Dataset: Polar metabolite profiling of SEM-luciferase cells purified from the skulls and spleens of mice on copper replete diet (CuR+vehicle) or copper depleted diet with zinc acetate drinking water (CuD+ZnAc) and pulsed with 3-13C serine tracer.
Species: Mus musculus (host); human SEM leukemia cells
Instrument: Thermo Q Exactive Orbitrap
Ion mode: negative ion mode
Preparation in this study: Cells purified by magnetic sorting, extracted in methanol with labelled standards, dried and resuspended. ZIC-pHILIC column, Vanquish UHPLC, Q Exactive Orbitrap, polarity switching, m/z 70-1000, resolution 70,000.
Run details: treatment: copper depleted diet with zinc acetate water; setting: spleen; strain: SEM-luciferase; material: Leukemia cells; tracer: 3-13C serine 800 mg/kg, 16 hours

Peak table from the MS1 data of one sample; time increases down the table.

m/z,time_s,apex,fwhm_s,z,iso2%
380.545,693,2.4e5,13,-,-
288.988,693,2.0e5,12,-,-
394.993,693,1.7e5,9,-,-
196.062,693,1.7e5,30,-,-
431.028,693,1.6e5,13,-,-
167.005,693,1.6e5,27,-,-
495.081,693,1.3e5,13,-,-
426.058,693,1.3e5,7,-,-
141.031,693,1.1e5,10,-,-
78.959,694,1.0e6,14,-,-
138.971,694,6.7e5,7,-,-
231.015,694,3.0e5,16,-,-
425.096,694,1.8e5,56,-,-
87.045,694,1.3e5,12,-,-
199.025,694,1.2e5,13,-,-
246.063,694,1.1e5,9,-,-
118.942,696,1.1e6,28,-,-
408.049,696,9.9e5,20,-,-
504.947,696,9.3e5,15,-,-
389.987,696,2.0e5,24,-,-
247.058,696,2.0e5,14,-,-
304.983,696,1.9e5,13,-,-
240.978,696,1.8e5,10,-,-
264.943,696,1.7e5,7,-,-
539.071,696,1.4e5,10,-,-
241.036,696,1.4e5,23,-,-
497.080,696,1.2e5,6,-,-
391.034,697,2.7e6,16,1,-
492.934,697,1.6e6,9,1,-
142.015,697,8.1e5,19,-,-
390.038,697,7.8e5,15,-,-
194.928,697,6.7e5,10,-,-
98.956,697,5.6e5,19,-,-
272.993,697,5.2e5,9,-,-
203.057,697,2.6e5,26,-,-
399.060,697,1.7e5,38,-,-
521.061,697,1.7e5,16,-,-
114.937,697,1.6e5,22,-,-
327.181,697,1.6e5,31,-,-
200.994,697,1.6e5,7,-,-
211.025,697,1.4e5,9,-,-
520.918,697,1.2e5,7,-,-
145.015,698,2.0e6,63,-,-
216.910,698,5.0e5,29,-,-
602.914,698,2.8e5,16,-,-
225.041,698,2.0e5,72,-,-
128.011,698,1.9e5,23,-,-
321.002,698,1.6e5,22,-,-
112.052,698,1.4e5,13,-,-
221.155,698,1.3e5,9,-,-
174.948,698,1.1e5,15,-,-
186.005,699,1.9e6,16,1,-
153.991,699,8.2e5,19,-,-
463.005,699,3.0e5,6,-,-
125.020,699,2.1e5,14,-,-
433.064,699,2.0e5,59,-,-
163.040,699,1.4e5,8,-,-
398.969,699,1.3e5,13,-,-
249.062,699,1.0e5,9,-,-
158.935,699,1.0e5,10,-,-
334.051,700,6.9e5,29,-,-
323.030,700,4.5e5,20,-,-
331.032,700,3.5e5,24,-,-
141.020,700,3.4e5,15,-,-
261.073,700,3.2e5,12,-,-
431.016,700,2.0e5,17,-,-
247.047,700,1.7e5,13,-,-
229.036,700,1.6e5,37,-,-
261.026,700,1.6e5,15,-,-
611.990,700,1.6e5,8,-,-
291.037,700,1.6e5,15,-,-
222.041,700,1.4e5,16,-,-
405.070,700,1.1e5,9,-,-
392.049,701,2.1e5,17,-,-
139.023,701,1.6e5,7,-,-
91.030,701,1.6e5,16,-,-
202.073,701,1.1e5,12,-,-
243.052,701,1.0e5,7,-,-
251.962,703,3.5e5,16,2,-
125.025,704,3.3e6,14,1,-
365.038,704,1.2e6,15,1,-
135.971,704,2.1e5,21,-,-
416.029,704,1.5e5,10,-,-
189.005,704,1.2e5,7,-,-
295.886,705,4.5e5,30,-,-
337.043,705,4.1e5,15,-,-
362.052,705,3.5e5,17,-,-
319.990,705,2.6e5,9,-,-
504.930,705,1.9e5,20,-,-
163.077,705,1.8e5,28,-,-
337.332,705,1.7e5,13,-,-
184.062,705,1.5e5,21,-,-
219.052,705,1.4e5,14,-,-
449.059,705,1.3e5,13,-,-
167.035,705,1.3e5,12,-,-
213.078,705,1.2e5,15,-,-
335.018,706,3.3e5,35,-,-
191.011,706,2.8e5,5,-,-
464.001,706,2.5e5,10,-,-
82.030,706,1.8e5,17,-,-
